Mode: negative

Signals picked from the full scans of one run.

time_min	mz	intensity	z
11.09	200.863	4.7e0	-
11.10	159.867	1.4e1	-
11.10	114.939	1.4e1	-
11.11	172.825	1.3e1	-
11.11	187.977	9.1e0	-
11.13	118.985	7.1e0	-
11.15	405.272	2.5e1	-
11.15	100.930	2.4e1	-
11.15	132.895	4.1e0	-
11.15	168.836	1.5e1	-
11.15	173.873	1.2e1	-
11.16	162.839	2.4e1	-
11.16	164.833	1.3e1	-
11.16	162.978	1.2e1	-
11.16	145.931	9.3e0	-
11.16	181.858	4.1e0	-
11.18	485.268	8.1e0	-
11.18	112.983	7.1e0	-
11.19	127.869	2.4e1	-
11.19	113.925	5.1e0	-
11.19	155.873	5.1e0	-
11.19	143.980	4.2e0	-
11.19	266.156	4.1e0	-
11.20	405.258	1.3e1	-
11.20	117.927	2.5e1	-
11.20	159.868	1.3e1	-
11.21	160.842	3.2e1	-
11.22	162.836	2.9e1	-
11.22	134.987	1.1e1	-
11.22	153.873	8.1e0	-
11.22	217.850	4.1e0	-
11.23	199.802	1.9e1	-
11.23	141.868	1.8e1	-
11.23	136.889	1.5e1	-
11.25	187.852	5.1e0	-
11.26	297.144	1.2e1	-
11.26	197.851	4.8e0	-
11.27	143.868	7.9e0	-
11.28	179.848	5.1e0	-
11.30	114.932	1.1e1	-
11.30	112.987	8.1e0	-
11.30	164.835	8.1e0	-
11.31	168.834	1.5e1	-
11.31	216.854	7.9e0	-
11.31	162.979	1.3e1	-
11.32	103.921	9.1e0	-
11.33	207.830	1.3e1	-
11.34	172.833	2.1e1	-
11.34	170.838	2.1e1	-
11.34	187.850	1.0e1	-
11.35	339.202	1.4e1	-
11.35	162.983	1.2e1	-
11.35	272.780	9.7e0	-
11.35	118.990	8.1e0	-
11.36	187.978	7.1e0	-
11.37	102.950	2.1e1	-
11.37	229.020	6.1e0	-
11.38	134.895	2.3e1	-
11.38	207.834	1.1e1	-
11.40	114.934	1.0e1	-
11.41	168.839	1.6e1	-
11.42	297.144	1.5e1	-
11.42	146.935	1.2e1	-
11.42	174.867	1.1e1	-
11.42	206.975	1.5e1	-
11.42	179.841	6.1e0	-
11.43	125.872	3.3e1	-
11.44	216.850	9.1e0	-
11.44	208.824	5.1e0	-
11.45	297.151	1.8e1	-
11.45	188.847	1.1e1	-
11.45	170.881	4.1e0	-
11.46	155.867	7.7e0	-
11.46	229.016	4.1e0	-
11.47	173.869	1.5e1	-
11.47	168.836	1.4e1	-
11.48	127.866	2.0e1	-
11.49	160.842	2.9e1	-
11.49	144.923	1.0e1	-
11.50	207.834	1.1e1	-
11.50	101.934	8.1e0	-
11.50	177.844	8.1e0	-
11.51	195.811	2.4e1	-
11.52	118.991	6.1e0	-
11.53	112.979	5.5e0	-
11.54	172.829	2.2e1	-
11.54	405.248	1.1e1	-
11.55	127.868	2.1e1	-
11.56	266.156	1.1e1	-
11.57	123.901	5.1e0	-
11.58	102.948	2.2e1	-
11.58	297.157	2.1e1	-
11.58	183.016	1.3e1	-
11.58	134.985	9.4e0	-
11.58	172.864	9.1e0	-
11.59	125.876	3.4e1	-
11.59	143.863	8.1e0	-
11.59	180.853	7.1e0	-
11.62	134.893	3.0e1	-
11.62	162.836	2.3e1	-
11.62	177.849	8.5e0	-
11.63	125.872	3.1e1	-
11.63	162.983	7.4e0	-
11.64	125.926	1.7e1	-
11.64	199.858	1.4e1	-
11.64	114.932	1.1e1	-
11.64	183.005	1.0e1	-
11.64	137.896	3.0e0	-
11.65	206.971	1.8e1	-
11.66	170.831	2.5e1	-
11.66	161.856	1.2e1	-
11.68	174.828	1.5e1	-
11.68	266.156	1.0e1	-
11.69	201.798	5.1e0	-
11.69	297.152	2.4e1	-
11.69	141.868	1.2e1	-
11.69	159.858	9.2e0	-
11.69	197.853	4.9e0	-
11.70	216.855	1.0e1	-
11.73	208.826	5.1e0	-
11.73	129.867	4.1e0	-
11.74	127.871	2.2e1	-
11.75	125.927	1.6e1	-
11.75	118.928	1.2e1	-
11.75	207.838	1.2e1	-
11.75	145.929	1.1e1	-
11.75	134.989	7.5e0	-
11.75	179.839	5.5e0	-
11.76	405.262	2.3e1	-
11.76	170.834	2.0e1	-
11.76	174.865	1.4e1	-
11.76	162.981	1.0e1	-
11.76	112.983	9.2e0	-
11.76	325.170	6.1e0	-
11.77	162.840	2.6e1	-
11.78	157.861	1.0e1	-
11.78	146.934	8.0e0	-
11.80	172.829	1.9e1	-
11.80	199.806	1.5e1	-
11.80	129.868	5.1e0	-
11.80	187.969	6.1e0	-
11.82	136.890	1.1e1	-
11.82	164.841	1.1e1	-
11.82	122.896	5.1e0	-
11.83	168.835	1.9e1	-
11.83	162.985	1.2e1	-
11.84	163.860	1.4e1	-
11.85	297.144	1.2e1	-
11.85	266.158	5.1e0	-
11.86	134.896	2.6e1	-
11.86	195.808	2.6e1	-
11.86	207.830	8.1e0	-
11.87	134.985	1.2e1	-
11.87	173.867	9.1e0	-
11.88	162.835	2.5e1	-
11.89	405.268	2.0e1	-
11.90	168.839	1.6e1	-
11.90	206.974	1.5e1	-
11.90	178.975	8.1e0	-
11.91	153.870	1.1e1	-
11.91	118.895	3.3e0	-
11.92	309.165	8.8e0	-
11.93	136.894	1.5e1	-
11.93	162.986	9.0e0	-
11.94	743.489	6.8e0	-
11.95	174.831	9.1e0	-
11.95	368.979	6.0e0	-
11.96	117.927	2.8e1	-
11.96	163.858	1.6e1	-
11.96	125.926	1.5e1	-
11.97	200.852	6.1e0	-
11.97	707.454	5.1e0	-
11.98	125.929	1.4e1	-
11.99	170.831	2.7e1	-
11.99	195.857	5.1e0	-
12.00	195.808	2.7e1	-
12.01	125.873	2.8e1	-
12.01	127.870	2.1e1	-
12.01	112.984	8.1e0	-
12.01	157.865	6.1e0	-
12.02	160.844	2.6e1	-
12.02	162.839	2.5e1	-
12.02	161.856	1.4e1	-
12.02	208.818	5.1e0	-
12.02	102.948	1.9e1	-
12.02	103.918	1.1e1	-
12.02	143.865	8.2e0	-
12.02	177.848	4.1e0	-
12.02	179.840	4.1e0	-
12.02	261.848	3.0e0	-
12.03	172.830	2.1e1	-
12.04	178.978	9.1e0	-
12.04	120.898	4.1e0	-
12.05	136.889	1.2e1	-
12.06	485.281	1.9e1	-
12.08	195.808	2.0e1	-
12.08	127.866	1.9e1	-
12.08	134.895	3.1e1	-
12.08	170.835	2.4e1	-
12.08	135.899	6.1e0	-
